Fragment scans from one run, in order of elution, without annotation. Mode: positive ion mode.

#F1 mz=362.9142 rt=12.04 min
89.0500: 17
90.9769: 37
123.0426: 26
158.9638: 100
159.9647: 19
226.9519: 35
230.0637: 32
232.0617: 19
240.0604: 48
242.0565: 31
271.0855: 14
306.1611: 17
307.1508: 16
344.2273: 13
360.3807: 18
361.1896: 22
361.2294: 29
361.3788: 26

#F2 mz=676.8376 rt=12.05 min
158.9669: 25
200.9536: 40
225.1113: 15
226.9545: 47
236.1451: 16
265.9613: 19
270.9805: 37
333.9431: 15
336.9264: 100
404.9145: 53
406.9623: 18
430.8894: 15
438.9130: 19
461.2119: 16
472.9037: 35
540.8984: 20
542.9367: 15
566.8760: 31

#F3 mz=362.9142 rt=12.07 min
90.9780: 49
148.1135: 25
158.9628: 100
159.1893: 14
160.9644: 18
191.0576: 20
216.8430: 15
226.9515: 35
230.0669: 23
232.0575: 22
240.0598: 33
242.0570: 27
247.0547: 16
249.1456: 9
293.1431: 16
293.1670: 21
345.2458: 19
361.2729: 16

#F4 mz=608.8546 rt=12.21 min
158.9670: 16
193.1950: 10
200.9540: 100
202.9895: 10
226.9528: 39
253.0997: 11
265.9596: 22
266.9720: 10
268.9410: 10
269.9556: 9
283.2605: 11
298.9189: 13
312.3303: 10
332.8558: 10
336.9318: 11
336.9860: 14
339.2292: 10
362.9345: 13

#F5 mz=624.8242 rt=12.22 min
158.9626: 26
194.0757: 13
197.0787: 13
200.9552: 33
216.9236: 52
218.9241: 22
226.9532: 100
243.9390: 15
282.9825: 15
283.1198: 14
294.9395: 17
298.9120: 15
299.1942: 13
336.9291: 12
362.9231: 13
366.8942: 13
421.0360: 14
498.1351: 16

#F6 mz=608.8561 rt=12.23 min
129.9904: 12
134.0192: 12
158.9657: 27
159.9736: 11
200.9529: 100
221.9810: 10
226.9559: 22
243.9426: 29
256.9649: 10
268.9663: 10
271.9184: 14
336.9221: 17
362.9276: 11
371.1785: 12
404.9250: 11
406.0070: 12
430.9317: 10
576.8904: 11

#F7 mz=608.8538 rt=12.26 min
158.9636: 14
159.9687: 16
179.0231: 15
197.9771: 18
200.9529: 80
226.9515: 66
265.9586: 16
270.9842: 28
278.9436: 16
319.2023: 16
333.9505: 14
336.9281: 100
404.9162: 45
425.8778: 15
437.3218: 15
472.9164: 14
576.3746: 14
582.8716: 16

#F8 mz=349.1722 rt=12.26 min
217.0453: 92
223.0855: 36
228.0381: 69
232.0588: 97
235.1095: 100
280.1181: 54
292.2443: 61

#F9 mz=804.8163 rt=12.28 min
158.9673: 19
226.9533: 62
228.9594: 20
262.9565: 22
270.9783: 21
295.9379: 18
337.9457: 22
362.9292: 55
430.9156: 100
437.1817: 17
498.9074: 20
530.8675: 22
537.9233: 28
624.8451: 19
641.8303: 17
702.8488: 21
770.8694: 17
801.6346: 17

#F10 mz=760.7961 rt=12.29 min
90.9838: 16
158.9637: 26
200.9514: 17
216.9326: 19
226.9542: 100
239.9626: 13
283.9760: 14
294.9422: 13
336.9275: 14
337.1998: 13
352.9071: 30
354.8981: 19
362.9384: 42
401.9444: 13
420.8826: 20
422.8862: 15
430.9232: 36
706.8509: 13

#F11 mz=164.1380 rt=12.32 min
91.0593: 9
103.0574: 10
105.0586: 11
106.9046: 12
107.0710: 8
108.0807: 8
120.0801: 36
121.0862: 9
133.0898: 8
134.0960: 64
134.8890: 10
135.1047: 100
148.0901: 15
148.1113: 31
149.1190: 14
150.0932: 10
150.1246: 17
162.1328: 10

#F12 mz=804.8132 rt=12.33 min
129.9856: 18
158.9661: 32
226.9524: 100
229.1389: 20
270.9736: 18
307.1468: 20
362.9252: 45
401.9264: 16
430.9130: 25
462.8795: 25
491.9805: 20
498.8833: 23
498.9150: 18
530.8679: 17
531.8926: 23
540.3605: 18
566.8870: 21
573.8535: 17

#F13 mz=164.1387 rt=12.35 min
48.0103: 6
95.9529: 6
107.0795: 6
107.0981: 5
120.0802: 14
121.0870: 17
122.0972: 5
131.0736: 6
133.0737: 7
133.9361: 6
134.0977: 37
135.1047: 100
136.1089: 8
137.1077: 7
147.0988: 7
148.1131: 25
149.1183: 15
150.1241: 6

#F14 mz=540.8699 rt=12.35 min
135.0033: 11
135.0254: 12
158.9642: 22
197.9739: 10
200.9527: 100
207.9763: 12
235.1335: 10
267.9746: 13
270.9720: 10
283.2640: 10
310.9463: 12
311.0165: 10
311.1007: 13
336.9225: 10
337.9331: 10
363.2192: 12
407.1461: 11
539.2093: 15

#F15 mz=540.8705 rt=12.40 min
106.9522: 13
129.9889: 12
132.9853: 25
134.0216: 20
135.0037: 24
158.9605: 13
197.9715: 15
200.9537: 100
202.9986: 18
205.0481: 11
226.9502: 31
250.9804: 14
255.1086: 13
270.9842: 11
281.1703: 17
307.1998: 11
538.3320: 13
538.5759: 12

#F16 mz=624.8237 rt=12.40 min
135.0072: 14
158.9656: 36
197.9771: 15
200.9549: 29
216.9264: 23
218.9222: 22
226.9538: 100
235.0638: 12
256.9428: 12
285.9273: 13
298.9086: 13
312.2995: 11
351.2177: 12
354.8977: 13
362.9327: 15
431.9118: 12
434.9031: 14
621.4968: 13

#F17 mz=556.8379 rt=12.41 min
135.0038: 20
140.9588: 18
146.0630: 21
158.9674: 86
216.9219: 100
218.9186: 20
226.9567: 55
231.9194: 22
265.9689: 21
294.9280: 21
298.9128: 18
357.1391: 19
394.8884: 23
406.8980: 19
434.8699: 23
434.9031: 30
473.1877: 18
554.3857: 21

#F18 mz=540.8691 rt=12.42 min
90.9756: 13
125.0238: 11
129.9900: 10
132.9657: 10
135.0036: 13
158.9648: 12
185.1181: 9
198.9914: 9
200.9534: 100
226.9542: 12
227.9592: 13
242.9204: 13
243.9451: 10
422.9122: 10
471.3436: 12
491.8210: 10
497.1581: 9
510.3301: 15

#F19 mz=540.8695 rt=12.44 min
129.9870: 13
132.9889: 12
134.9998: 10
158.9647: 13
181.0871: 10
187.0786: 12
200.9559: 100
226.9551: 15
227.9507: 14
242.9395: 12
265.9620: 21
283.2876: 13
298.9227: 11
303.2149: 11
342.1978: 14
365.1335: 10
539.2095: 11
539.3406: 14

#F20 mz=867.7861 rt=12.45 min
158.9648: 33
226.9509: 100
326.9894: 19
362.9373: 36
388.8994: 16
393.1496: 19
404.9167: 15
420.8691: 15
430.9155: 19
447.9393: 14
460.9166: 22
559.9091: 23
566.8908: 15
583.8947: 14
598.8557: 16
692.8311: 18
693.8601: 21
828.8391: 17

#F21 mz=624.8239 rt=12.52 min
145.9676: 18
158.9640: 82
159.9645: 15
200.9510: 33
216.9245: 51
218.9255: 37
226.9532: 100
227.9552: 17
230.9396: 20
268.9320: 16
281.9379: 23
283.1388: 23
311.3101: 18
336.9330: 23
352.8878: 22
418.0555: 16
421.8892: 17
591.3763: 19

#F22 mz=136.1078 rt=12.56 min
87.0907: 4
91.0517: 3
92.0457: 3
93.0586: 3
94.0615: 3
104.0601: 5
104.1102: 3
105.0584: 4
106.0651: 23
107.0721: 4
108.0786: 6
118.0650: 4
120.0807: 51
120.9564: 5
121.0891: 100
122.0917: 14
132.0840: 3
134.0961: 21

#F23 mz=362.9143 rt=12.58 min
90.9761: 28
123.0404: 17
148.1121: 22
156.9499: 22
158.9648: 100
207.0964: 22
226.9477: 67
226.9694: 19
230.0579: 15
231.0623: 23
232.0576: 20
240.0583: 25
295.1261: 17
304.2002: 19
308.1841: 19
323.2435: 24
324.3787: 16
345.2310: 22

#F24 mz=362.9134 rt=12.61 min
90.9874: 24
91.0557: 8
129.9883: 13
158.9649: 100
158.9936: 12
226.9525: 60
228.9769: 12
230.0654: 16
232.0683: 15
240.0521: 13
240.0761: 21
242.0598: 11
361.2240: 17
361.2656: 11

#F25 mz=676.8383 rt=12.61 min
158.9635: 41
200.9538: 26
226.9536: 100
265.9630: 50
336.9274: 74
404.9121: 57
405.9153: 36
406.9512: 15
407.0347: 19
430.9182: 34
472.9038: 54
473.9132: 16
474.9465: 15
498.9038: 16
540.8985: 14
583.8526: 23
608.8819: 15
666.8386: 17

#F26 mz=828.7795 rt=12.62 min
158.9646: 15
164.1413: 13
200.9497: 37
226.9525: 100
228.9588: 16
268.9731: 14
270.9919: 14
283.9786: 13
294.9407: 23
352.9029: 16
362.9259: 24
404.9165: 15
420.8891: 18
423.8762: 13
430.9069: 28
432.9507: 13
557.8895: 18
689.6113: 14

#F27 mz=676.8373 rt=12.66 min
135.0047: 18
200.9522: 31
226.9558: 47
242.9365: 19
265.9602: 22
267.9699: 16
268.9425: 16
270.9778: 32
336.9299: 80
339.0356: 18
362.9267: 23
379.9176: 16
404.9117: 100
430.9172: 21
472.9049: 22
512.8297: 16
540.8879: 23
541.8889: 21

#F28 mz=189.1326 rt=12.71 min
120.0827: 16
128.9556: 15
134.0966: 98
135.1052: 12
144.0807: 19
146.0967: 13
148.1122: 17
149.1211: 100
150.1221: 17
152.1036: 14
158.0941: 14
159.0909: 15
160.1072: 15
162.1255: 12
173.1028: 6
174.1298: 16

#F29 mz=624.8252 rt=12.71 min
158.9613: 37
200.9576: 18
216.9249: 56
217.9463: 12
226.9546: 100
227.9618: 23
228.9557: 16
240.0821: 13
242.9368: 17
265.2715: 15
285.1165: 13
304.2628: 13
311.3103: 17
336.9322: 14
341.1572: 14
362.9301: 18
598.8498: 14
622.4348: 13

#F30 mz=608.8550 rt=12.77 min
135.0014: 18
158.9622: 18
197.9799: 15
200.9543: 100
202.9589: 12
207.0994: 11
226.9527: 27
227.9510: 11
249.1802: 11
265.9615: 21
270.9782: 19
315.9113: 12
326.8784: 12
336.9289: 15
340.8963: 12
362.9186: 15
368.0720: 12
540.8661: 12

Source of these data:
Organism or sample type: Acropora yongei
MS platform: maXis
Extract: 70% methanol
Material: coral tissue extract
Method: C18 UPLC, positive ESI, maXis Q-TOF
Project: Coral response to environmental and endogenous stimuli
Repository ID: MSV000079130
